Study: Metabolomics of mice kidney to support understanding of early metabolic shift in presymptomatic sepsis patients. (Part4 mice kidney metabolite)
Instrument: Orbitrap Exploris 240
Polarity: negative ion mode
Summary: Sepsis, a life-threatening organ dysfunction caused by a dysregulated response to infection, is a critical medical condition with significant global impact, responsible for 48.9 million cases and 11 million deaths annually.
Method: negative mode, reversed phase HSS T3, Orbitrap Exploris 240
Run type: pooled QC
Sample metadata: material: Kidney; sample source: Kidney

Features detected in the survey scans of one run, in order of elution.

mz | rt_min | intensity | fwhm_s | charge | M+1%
199.899 | 4.83 | 7.3e4 | 25 | - | -
129.867 | 4.83 | 7.2e4 | 15 | - | -
465.787 | 4.83 | 6.8e4 | 19 | - | -
187.873 | 4.83 | 6.7e4 | 15 | - | -
133.907 | 4.83 | 6.4e4 | 15 | - | -
248.904 | 4.83 | 6.4e4 | 15 | - | -
153.913 | 4.83 | 5.9e4 | 16 | - | -
228.846 | 4.83 | 5.4e4 | 9 | - | -
123.878 | 4.83 | 5.2e4 | 10 | - | -
207.837 | 4.84 | 2.9e5 | 15 | - | -
205.840 | 4.84 | 2.8e5 | 15 | - | -
163.847 | 4.84 | 1.2e5 | 15 | - | -
209.834 | 4.84 | 9.0e4 | 10 | - | -
293.885 | 4.84 | 7.3e4 | 10 | - | -
303.913 | 4.84 | 6.3e4 | 16 | - | -
402.236 | 4.84 | 5.7e4 | 3 | - | -
386.204 | 4.85 | 6.5e4 | 2 | - | -
309.109 | 4.86 | 2.0e5 | 3 | - | -
136.910 | 4.86 | 2.0e5 | 25 | - | -
126.881 | 4.86 | 2.0e5 | 25 | - | -
170.871 | 4.86 | 1.9e5 | 25 | - | -
180.900 | 4.86 | 1.9e5 | 25 | - | -
336.859 | 4.86 | 1.9e5 | 26 | 1 | 13
128.878 | 4.86 | 1.4e5 | 25 | - | -
357.250 | 4.86 | 1.2e5 | 3 | - | -
326.830 | 4.86 | 8.4e4 | 21 | - | -
248.887 | 4.86 | 8.0e4 | 22 | - | -
149.887 | 4.86 | 6.0e4 | 25 | - | -
153.900 | 4.86 | 6.0e4 | 22 | - | -
197.890 | 4.86 | 5.5e4 | 25 | - | -
304.151 | 4.87 | 3.1e5 | 3 | - | -
461.227 | 4.87 | 2.9e5 | 3 | 1 | 22
172.868 | 4.87 | 1.3e5 | 25 | - | -
257.819 | 4.87 | 1.0e5 | 23 | - | -
277.086 | 4.87 | 9.5e4 | 5 | - | -
219.845 | 4.88 | 2.2e5 | 24 | - | -
221.842 | 4.88 | 1.5e5 | 25 | - | -
255.822 | 4.88 | 9.8e4 | 24 | - | -
189.858 | 4.88 | 9.1e4 | 25 | - | -
258.146 | 4.88 | 8.6e4 | 3 | - | -
279.944 | 4.88 | 8.3e4 | 3 | - | -
145.051 | 4.88 | 7.0e4 | 3 | - | -
289.973 | 4.88 | 6.4e4 | 3 | - | -
302.172 | 4.90 | 7.6e4 | 3 | - | -
269.916 | 4.90 | 7.0e4 | 3 | - | -
315.168 | 4.90 | 6.9e4 | 3 | - | -
433.188 | 4.91 | 2.3e5 | 3 | - | -
162.042 | 4.92 | 1.3e5 | 3 | - | -
357.225 | 4.92 | 8.7e4 | 3 | - | -
333.963 | 4.92 | 5.4e4 | 3 | - | -
273.073 | 4.93 | 3.8e5 | 3 | - | -
389.906 | 4.93 | 1.4e5 | 3 | 1 | 17
387.909 | 4.93 | 1.3e5 | 3 | - | -
290.063 | 4.93 | 1.2e5 | 3 | - | -
343.036 | 4.93 | 9.6e4 | 3 | - | -
119.036 | 4.93 | 7.2e4 | 3 | - | -
374.938 | 4.93 | 7.1e4 | 3 | - | -
391.057 | 4.93 | 7.0e4 | 3 | - | -
134.865 | 4.94 | 2.5e5 | 27 | - | -
251.104 | 4.94 | 2.1e5 | 3 | - | -
182.897 | 4.94 | 6.4e4 | 25 | - | -
387.188 | 4.95 | 8.0e4 | 3 | - | -
518.248 | 4.95 | 7.2e4 | 3 | - | -
338.859 | 4.95 | 6.3e4 | 25 | - | -
193.877 | 4.95 | 6.2e4 | 22 | - | -
396.189 | 4.95 | 5.9e4 | 3 | - | -
229.874 | 4.96 | 2.2e5 | 26 | - | -
237.934 | 4.96 | 6.2e4 | 16 | - | -
265.851 | 4.96 | 5.4e4 | 21 | - | -
766.386 | 4.98 | 1.3e5 | 3 | 1 | 43
211.918 | 4.98 | 1.3e5 | 17 | - | -
167.928 | 4.98 | 7.1e4 | 16 | - | -
383.114 | 4.99 | 2.1e5 | 3 | - | -
476.093 | 4.99 | 1.5e5 | 3 | - | -
382.010 | 4.99 | 1.0e5 | 3 | - | -
511.793 | 4.99 | 7.8e4 | 16 | - | -
173.926 | 4.99 | 7.8e4 | 23 | - | -
144.923 | 4.99 | 6.8e4 | 17 | - | -
327.986 | 5.00 | 3.5e5 | 3 | 1 | 21
338.015 | 5.00 | 2.7e5 | 3 | - | -
221.947 | 5.00 | 2.3e5 | 17 | - | -
258.916 | 5.00 | 5.8e4 | 18 | - | -
494.790 | 5.00 | 5.6e4 | 27 | - | -
496.242 | 5.01 | 3.4e5 | 3 | - | -
239.903 | 5.01 | 1.4e5 | 37 | - | -
291.021 | 5.01 | 1.1e5 | 3 | - | -
288.157 | 5.01 | 9.7e4 | 4 | - | -
326.997 | 5.01 | 9.1e4 | 3 | - | -
317.093 | 5.01 | 7.3e4 | 3 | - | -
138.907 | 5.01 | 6.7e4 | 25 | - | -
348.995 | 5.01 | 6.0e4 | 3 | - | -
245.097 | 5.02 | 1.6e5 | 3 | - | -
348.018 | 5.03 | 1.1e5 | 3 | 1 | 37
385.257 | 5.03 | 9.5e4 | 3 | - | -
359.054 | 5.03 | 8.0e4 | 2 | - | -
357.251 | 5.03 | 7.9e4 | 4 | - | -
318.167 | 5.03 | 6.9e4 | 4 | - | -
413.004 | 5.04 | 3.8e5 | 3 | 1 | 10
391.938 | 5.04 | 3.3e5 | 5 | 1 | 23
411.996 | 5.04 | 3.2e5 | 5 | - | -
135.032 | 5.04 | 1.9e5 | 3 | - | -
326.057 | 5.04 | 1.4e5 | 3 | - | -
157.931 | 5.04 | 8.4e4 | 4 | - | -
143.952 | 5.04 | 7.6e4 | 5 | - | -
512.928 | 5.04 | 6.9e4 | 3 | - | -
203.074 | 5.04 | 5.7e4 | 3 | - | -
427.915 | 5.04 | 5.6e4 | 5 | - | -
571.131 | 5.06 | 2.9e5 | 3 | - | -
145.051 | 5.06 | 2.6e5 | 3 | - | -
431.063 | 5.06 | 2.2e5 | 3 | 1 | 9
589.073 | 5.06 | 2.1e5 | 3 | 1 | 32
649.147 | 5.06 | 1.5e5 | 3 | - | -
335.061 | 5.06 | 1.5e5 | 3 | - | -
557.137 | 5.06 | 1.4e5 | 3 | - | -
588.066 | 5.06 | 1.2e5 | 3 | - | -
205.035 | 5.06 | 1.2e5 | 3 | - | -
366.998 | 5.06 | 1.0e5 | 3 | - | -
598.150 | 5.06 | 9.5e4 | 3 | - | -
408.001 | 5.06 | 8.7e4 | 3 | - | -
191.020 | 5.06 | 6.7e4 | 3 | - | -
229.937 | 5.06 | 6.4e4 | 9 | - | -
397.031 | 5.06 | 6.0e4 | 3 | - | -
721.150 | 5.07 | 3.9e5 | 3 | - | -
459.997 | 5.07 | 2.8e5 | 3 | - | -
237.092 | 5.07 | 2.1e5 | 3 | - | -
484.937 | 5.07 | 1.8e5 | 3 | - | -
485.944 | 5.07 | 1.5e5 | 3 | - | -
449.967 | 5.07 | 1.2e5 | 2 | - | -
415.231 | 5.07 | 1.1e5 | 5 | - | -
501.000 | 5.07 | 8.9e4 | 3 | - | -
428.059 | 5.07 | 8.6e4 | 2 | - | -
401.967 | 5.08 | 1.7e5 | 5 | - | -
486.933 | 5.08 | 1.2e5 | 3 | - | -
504.994 | 5.08 | 7.1e4 | 3 | - | -
559.921 | 5.08 | 6.7e4 | 3 | - | -
386.139 | 5.09 | 2.5e5 | 3 | - | -
272.162 | 5.09 | 2.0e5 | 3 | - | -
464.226 | 5.09 | 7.6e4 | 3 | - | -
267.099 | 5.10 | 2.2e5 | 3 | - | -
282.084 | 5.11 | 2.4e5 | 3 | - | -
372.189 | 5.11 | 7.9e4 | 3 | - | -
345.178 | 5.11 | 5.6e4 | 7 | - | -
354.107 | 5.12 | 3.0e5 | 3 | - | -
318.131 | 5.12 | 1.9e5 | 3 | - | -
330.167 | 5.12 | 1.9e5 | 3 | - | -
381.126 | 5.12 | 1.5e5 | 3 | - | -
332.031 | 5.12 | 1.4e5 | 3 | - | -
322.003 | 5.12 | 1.2e5 | 3 | - | -
329.183 | 5.12 | 1.2e5 | 3 | - | -
311.974 | 5.12 | 1.2e5 | 3 | - | -
288.157 | 5.12 | 8.8e4 | 4 | - | -
313.971 | 5.12 | 8.4e4 | 3 | - | -
356.104 | 5.12 | 8.0e4 | 3 | - | -
327.986 | 5.13 | 3.8e5 | 3 | - | -
492.145 | 5.13 | 2.1e5 | 3 | - | -
300.042 | 5.13 | 1.5e5 | 3 | - | -
239.903 | 5.13 | 1.5e5 | 26 | - | -
202.072 | 5.13 | 1.4e5 | 3 | - | -
301.050 | 5.13 | 1.4e5 | 3 | - | -
291.021 | 5.13 | 1.3e5 | 3 | - | -
428.215 | 5.13 | 1.3e5 | 3 | - | -
326.998 | 5.13 | 1.1e5 | 3 | - | -
290.013 | 5.13 | 1.1e5 | 3 | - | -
328.994 | 5.13 | 7.0e4 | 3 | - | -
348.995 | 5.13 | 6.4e4 | 3 | - | -
404.005 | 5.13 | 6.2e4 | 3 | - | -
317.094 | 5.13 | 6.0e4 | 3 | - | -
329.983 | 5.13 | 5.9e4 | 3 | - | -
269.112 | 5.13 | 5.7e4 | 3 | - | -
278.115 | 5.14 | 3.8e5 | 3 | - | -
294.110 | 5.16 | 1.5e5 | 3 | - | -
339.838 | 5.16 | 8.3e4 | 56 | - | -
483.221 | 5.16 | 5.8e4 | 3 | - | -
407.205 | 5.16 | 5.3e4 | 3 | - | -
324.978 | 5.17 | 3.1e5 | 3 | - | -
531.279 | 5.17 | 1.5e5 | 3 | - | -
326.975 | 5.17 | 9.6e4 | 3 | - | -
316.151 | 5.17 | 9.2e4 | 3 | - | -
383.962 | 5.17 | 8.8e4 | 3 | - | -
203.002 | 5.17 | 8.0e4 | 3 | - | -
376.010 | 5.17 | 7.4e4 | 3 | - | -
351.051 | 5.17 | 7.1e4 | 3 | - | -
273.065 | 5.17 | 5.9e4 | 5 | - | -
380.005 | 5.18 | 3.6e5 | 3 | 1 | 14
335.007 | 5.18 | 2.1e5 | 3 | - | -
182.046 | 5.18 | 1.8e5 | 3 | - | -
363.941 | 5.18 | 1.3e5 | 3 | 1 | 29
382.953 | 5.18 | 1.1e5 | 3 | - | -
318.005 | 5.18 | 1.0e5 | 3 | - | -
303.070 | 5.18 | 9.3e4 | 3 | - | -
357.952 | 5.18 | 8.3e4 | 3 | - | -
272.125 | 5.18 | 7.4e4 | 2 | - | -
480.937 | 5.18 | 6.2e4 | 3 | - | -
419.959 | 5.18 | 5.9e4 | 3 | - | -
485.284 | 5.19 | 2.6e5 | 3 | 1 | 31
396.001 | 5.19 | 1.5e5 | 3 | - | -
343.198 | 5.19 | 1.3e5 | 3 | - | -
458.262 | 5.19 | 1.3e5 | 3 | - | -
375.944 | 5.19 | 9.4e4 | 3 | - | -
385.972 | 5.19 | 8.9e4 | 3 | - | -
